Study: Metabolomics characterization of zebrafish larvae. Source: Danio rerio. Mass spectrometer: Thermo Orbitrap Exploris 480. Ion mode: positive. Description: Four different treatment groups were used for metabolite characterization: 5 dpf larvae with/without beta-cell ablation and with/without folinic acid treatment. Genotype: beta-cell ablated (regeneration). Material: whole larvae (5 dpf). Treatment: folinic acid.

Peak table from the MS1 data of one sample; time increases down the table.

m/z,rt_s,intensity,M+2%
494.350,362,8.5e4,-
864.622,363,7.1e5,-
85.076,363,6.4e5,-
896.631,363,1.4e5,-
731.606,363,1.3e5,-
867.626,363,1.1e5,-
690.545,363,9.6e4,-
574.432,363,9.4e4,-
760.579,364,4.5e5,-
766.530,364,4.2e5,-
722.512,364,2.8e5,-
791.540,364,2.2e5,-
245.096,364,2.1e5,-
84.948,364,1.0e5,-
486.354,364,9.0e4,-
294.155,364,1.1e5,-
806.648,366,2.8e5,-
92.510,366,2.0e5,-
346.332,366,1.7e5,-
523.873,366,8.9e4,-
806.471,367,4.2e5,-
750.537,367,2.3e5,-
274.201,367,1.6e5,-
104.107,367,1.0e5,-
771.573,367,9.3e4,-
276.126,367,5.9e5,-
202.071,367,2.1e5,-
260.186,368,3.9e5,-
141.999,368,2.7e5,-
222.099,368,2.3e5,-
501.860,368,1.2e5,-
806.491,369,4.0e5,-
160.043,369,1.6e5,-
133.072,369,9.4e4,-
361.139,370,1.4e5,-
526.153,370,9.3e4,-
541.264,371,9.3e4,-
178.053,371,3.7e5,-
326.378,371,2.0e5,-
534.312,371,1.4e5,-
366.133,371,9.9e4,-
215.062,371,9.8e4,-
90.055,371,9.6e4,-
539.249,371,8.8e4,-
170.075,371,8.1e4,-
402.234,372,8.0e5,-
275.110,372,7.2e5,-
244.201,372,6.7e5,-
184.097,372,6.1e5,-
82.053,372,5.5e5,-
252.128,372,4.4e5,-
289.158,372,4.2e5,-
446.260,372,4.1e5,-
228.138,372,3.4e5,-
212.135,372,3.3e5,-
447.151,372,3.3e5,-
302.305,372,2.9e5,-
363.163,372,2.7e5,-
490.286,372,2.4e5,-
358.368,372,1.8e5,-
364.099,372,1.8e5,-
402.285,372,1.6e5,-
221.116,372,1.6e5,-
328.197,372,1.5e5,-
194.124,372,1.5e5,-
240.144,372,1.5e5,-
341.181,372,1.4e5,-
284.170,372,1.4e5,-
286.140,372,1.4e5,-
232.149,372,1.4e5,-
342.212,372,1.3e5,-
328.132,372,1.3e5,-
298.186,372,1.2e5,-
362.207,372,1.1e5,-
323.124,372,9.7e4,-
258.054,372,9.4e4,-
243.198,372,9.4e4,-
416.153,372,8.7e4,-
234.080,372,8.2e4,-
485.236,372,8.2e4,-
332.331,373,7.8e5,-
405.177,373,6.0e5,25
226.128,373,4.7e5,-
330.060,373,4.3e5,-
360.363,373,2.9e5,-
262.111,373,2.6e5,-
344.075,373,2.1e5,-
289.139,373,1.5e5,-
127.033,373,1.3e5,-
646.416,373,1.3e5,-
233.113,373,1.3e5,-
254.160,373,1.2e5,-
239.070,373,1.2e5,-
238.049,373,1.1e5,-
393.213,373,9.2e4,-
392.128,373,2.2e5,-
203.103,373,1.4e5,-
370.086,373,1.3e5,-
88.022,373,1.1e5,-
146.081,373,1.1e5,-
169.061,373,8.1e4,-
159.058,374,7.2e5,-
399.338,374,7.2e5,-
134.027,374,6.5e5,-
156.077,374,5.7e5,-
262.038,374,5.7e5,-
457.146,374,4.3e5,-
704.274,374,3.8e5,-
216.044,374,3.2e5,-
182.102,374,2.8e5,-
187.057,374,2.6e5,-
330.130,374,2.4e5,-
292.049,374,2.0e5,-
304.300,374,1.7e5,-
154.043,374,1.7e5,-
176.092,374,1.6e5,-
165.076,374,1.6e5,-
212.067,374,1.6e5,-
372.347,374,1.3e5,-
153.041,374,1.2e5,-
372.134,374,1.2e5,-
72.026,374,1.1e5,-
310.084,374,1.0e5,-
329.128,374,1.0e5,-
333.123,374,1.0e5,-
87.027,374,9.8e4,-
385.106,374,9.7e4,-
225.049,374,9.6e4,-
365.192,374,9.3e4,-
247.075,374,8.8e4,-
388.219,374,8.4e4,-
377.146,375,7.0e5,-
379.159,375,5.7e5,-
267.134,375,3.5e5,-
192.069,375,3.1e5,-
399.260,375,2.6e5,-
281.161,375,2.6e5,-
219.097,375,2.3e5,-
284.331,375,2.0e5,-
416.251,375,1.9e5,-
443.286,375,1.9e5,-
255.134,375,1.9e5,-
374.204,375,1.8e5,-
301.096,375,1.8e5,-
542.356,375,1.5e5,-
182.067,375,1.4e5,-
205.071,375,1.4e5,-
275.171,375,1.4e5,-
402.358,375,1.3e5,-
489.231,375,1.3e5,-
302.117,375,1.2e5,-
459.130,375,1.2e5,-
340.151,375,1.2e5,-
346.311,375,9.4e4,-
311.087,375,9.3e4,-
398.191,375,9.2e4,-
158.051,375,8.8e4,-
312.119,375,8.3e4,-
197.129,375,8.1e4,-
342.239,375,6.0e5,-
196.064,375,3.9e5,-
312.155,375,3.2e5,-
227.102,375,2.6e5,-
319.246,375,2.5e5,-
299.105,375,2.2e5,-
508.277,375,2.1e5,-
304.226,375,2.0e5,-
330.337,375,2.0e5,-
240.150,375,2.0e5,-
275.143,375,1.9e5,-
316.223,375,1.9e5,-
285.083,375,1.3e5,-
644.401,375,9.2e4,-
162.058,375,8.6e4,-
92.510,375,8.6e4,-
249.127,376,7.9e5,-
223.108,376,5.5e5,-
332.218,376,2.6e5,-
362.287,376,2.3e5,-
252.073,376,2.0e5,-
373.245,376,2.0e5,-
168.072,376,1.7e5,-
431.105,376,1.4e5,-
261.154,376,1.2e5,-
350.260,376,9.9e4,-
338.171,376,9.0e4,-
324.156,376,8.9e4,-
200.092,376,7.9e4,-
281.150,377,8.1e5,-
351.337,377,6.8e5,-
476.251,377,4.1e5,-
226.097,377,2.5e5,-
236.139,377,1.5e5,-
455.240,377,1.4e5,-
275.160,377,1.3e5,-
452.350,377,8.5e4,-
267.153,377,8.0e4,-
224.082,377,7.6e5,-
288.192,377,3.8e5,-
263.139,377,3.3e5,-
